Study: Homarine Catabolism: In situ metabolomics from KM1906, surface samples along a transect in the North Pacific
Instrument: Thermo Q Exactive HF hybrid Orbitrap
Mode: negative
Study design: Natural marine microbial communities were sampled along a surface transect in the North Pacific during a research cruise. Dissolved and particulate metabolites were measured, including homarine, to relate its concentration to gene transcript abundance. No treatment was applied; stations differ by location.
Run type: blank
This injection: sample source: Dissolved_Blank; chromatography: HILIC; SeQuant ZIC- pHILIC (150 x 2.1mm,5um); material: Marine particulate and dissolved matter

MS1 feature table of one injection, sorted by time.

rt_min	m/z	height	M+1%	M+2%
13.93	220.936	4.4e4	-	-
13.94	149.008	1.3e5	-	-
13.94	61.036	8.6e4	-	-
13.94	216.921	7.3e4	-	-
13.94	335.902	6.1e4	-	-
13.96	375.953	1.2e5	-	-
13.96	156.996	1.1e5	-	-
13.97	123.981	5.4e4	-	-
13.97	99.044	4.1e4	-	-
13.99	115.003	4.3e4	-	-
14.01	112.998	5.4e4	-	-
14.02	212.131	1.4e5	-	-
14.02	107.049	5.2e4	-	-
14.04	63.961	5.4e4	-	-
14.04	297.918	4.6e4	-	-
14.07	162.067	1.0e5	-	-
14.07	174.961	6.9e4	-	-
14.07	215.083	6.5e4	-	-
14.08	204.496	2.2e5	-	-
14.08	234.921	7.8e4	-	-
14.10	71.013	9.7e4	-	-
14.10	150.937	5.8e4	-	-
14.10	121.043	5.1e4	-	-
14.12	176.929	5.6e4	-	-
14.13	144.056	6.7e4	-	-
14.13	335.902	6.5e4	-	-
14.15	61.017	3.0e5	-	-
14.15	92.024	2.9e5	-	-
14.15	66.009	1.5e5	-	-
14.15	121.040	1.1e5	-	-
14.15	398.873	8.7e4	-	-
14.15	88.003	7.3e4	-	-
14.15	257.925	6.2e4	-	-
14.15	133.040	5.6e4	-	-
14.18	198.954	1.2e5	-	-
14.18	256.236	7.7e4	-	-
14.19	146.097	5.7e4	-	-
14.21	262.953	2.8e5	-	-
14.21	95.975	8.9e4	-	-
14.21	72.008	4.1e4	-	-
